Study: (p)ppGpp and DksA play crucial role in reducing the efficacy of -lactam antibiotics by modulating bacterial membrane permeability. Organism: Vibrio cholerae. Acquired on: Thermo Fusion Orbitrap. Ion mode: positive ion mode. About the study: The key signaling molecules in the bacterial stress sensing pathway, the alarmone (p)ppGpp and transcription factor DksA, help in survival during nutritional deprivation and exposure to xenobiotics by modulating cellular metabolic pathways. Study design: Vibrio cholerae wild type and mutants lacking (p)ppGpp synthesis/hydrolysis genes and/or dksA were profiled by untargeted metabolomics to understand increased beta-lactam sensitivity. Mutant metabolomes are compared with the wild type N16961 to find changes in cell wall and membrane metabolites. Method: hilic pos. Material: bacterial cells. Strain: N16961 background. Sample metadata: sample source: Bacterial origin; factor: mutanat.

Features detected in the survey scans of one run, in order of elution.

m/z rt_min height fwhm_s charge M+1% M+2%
728.915 7.17 9.2e4 10 - - -
128.954 7.20 4.3e6 26 - - -
250.949 7.20 6.8e5 10 - - -
332.952 7.20 4.8e5 12 - - -
644.933 7.20 4.5e5 14 1 12 -
808.939 7.20 4.1e5 21 1 20 -
726.936 7.20 4.0e5 16 1 13 -
509.948 7.20 3.8e5 12 - - -
562.930 7.20 3.5e5 14 1 13 -
480.927 7.20 3.5e5 12 - - -
550.949 7.20 3.4e5 14 2 34 -
632.952 7.20 3.4e5 14 - - -
90.977 7.20 2.6e5 23 - - -
578.961 7.20 2.5e5 16 - - -
540.948 7.20 2.5e5 14 - - -
622.951 7.20 2.3e5 16 1 16 -
278.944 7.20 2.2e5 21 - - -
890.942 7.20 2.2e5 21 - - -
414.955 7.20 2.0e5 12 - - -
468.946 7.20 1.8e5 19 - - -
704.954 7.20 1.7e5 23 - - -
376.942 7.20 1.6e5 10 - - -
786.957 7.20 1.5e5 21 - - -
458.945 7.20 1.5e5 14 - - -
685.934 7.20 1.5e5 12 - - -
603.931 7.20 1.4e5 9 - - -
767.937 7.20 1.4e5 10 - - -
613.964 7.20 1.3e5 19 - - -
268.915 7.20 1.3e5 9 - - -
660.965 7.20 1.2e5 16 - - -
521.928 7.20 1.2e5 7 - - -
518.966 7.20 1.1e5 14 - - -
596.927 7.20 1.1e5 16 - - -
587.957 7.20 1.1e5 7 - - -
678.930 7.20 1.0e5 21 - - -
80.948 7.20 9.6e4 12 - - -
633.454 7.20 9.6e4 12 - - -
950.964 7.20 9.2e4 19 - - -
226.988 7.23 4.0e6 23 1 4 1
244.954 7.23 3.8e5 23 - - -
673.954 7.23 3.2e5 14 - - -
591.951 7.23 2.9e5 16 2 42 -
524.953 7.23 2.6e5 21 - - -
212.972 7.23 1.7e5 16 - - -
531.961 7.23 1.5e5 19 - - -
849.941 7.23 1.1e5 9 - - -
268.943 7.23 9.2e4 21 - - -
972.946 7.23 8.9e4 14 - - -
707.948 7.23 8.5e4 10 - - -
104.992 7.26 1.8e7 23 1 2 -
292.960 7.26 4.6e6 23 1 6 1
374.963 7.26 3.4e6 23 1 8 2
172.980 7.26 6.5e5 21 - - -
496.958 7.26 3.1e5 16 - - -
714.956 7.26 2.8e5 12 2 46 -
755.957 7.26 2.6e5 19 - - -
572.965 7.26 2.1e5 21 - - -
654.967 7.26 2.1e5 19 - - -
408.960 7.26 1.9e5 21 - - -
390.994 7.26 1.9e5 23 - - -
442.950 7.26 1.7e5 21 - - -
878.961 7.26 1.7e5 16 - - -
144.985 7.26 1.6e5 23 - - -
360.947 7.26 1.6e5 23 - - -
326.957 7.26 1.5e5 23 - - -
818.973 7.26 1.5e5 17 - - -
246.951 7.26 1.2e5 23 - - -
240.967 7.26 1.1e5 21 - - -
789.951 7.26 9.8e4 10 - - -
674.456 7.26 9.1e4 19 - - -
960.965 7.26 8.8e4 17 - - -
186.995 7.29 2.9e7 23 1 4 1
254.983 7.29 3.8e6 21 1 6 1
661.973 7.29 6.4e5 19 1 12 -
606.956 7.29 2.6e5 21 1 13 19
796.958 7.29 2.1e5 19 1 15 -
736.970 7.29 1.8e5 19 1 15 -
498.469 7.29 1.8e5 19 2 38 -
919.963 7.29 1.0e5 17 - - -
756.459 7.29 9.9e4 17 - - -
900.976 7.29 9.8e4 16 - - -
859.973 7.29 9.6e4 16 - - -
797.461 7.29 8.4e4 14 - - -
538.969 7.32 3.8e6 21 1 12 3
702.975 7.32 2.7e6 19 1 17 4
456.966 7.32 2.6e6 23 1 10 2
579.970 7.32 8.2e5 19 1 9 -
497.967 7.32 7.3e5 19 1 9 -
516.987 7.32 5.9e5 23 1 14 -
743.976 7.32 5.5e5 17 1 13 -
560.982 7.32 4.1e5 17 1 9 -
539.471 7.32 2.3e5 19 - - -
688.959 7.32 2.3e5 21 1 19 25
744.478 7.32 2.2e5 16 - - -
580.472 7.32 2.2e5 19 - - -
609.994 7.32 2.0e5 14 - - -
837.960 7.32 2.0e5 14 - - -
765.989 7.32 2.0e5 16 1 17 -
703.477 7.32 1.9e5 19 - - -
662.475 7.32 1.9e5 19 2 42 -
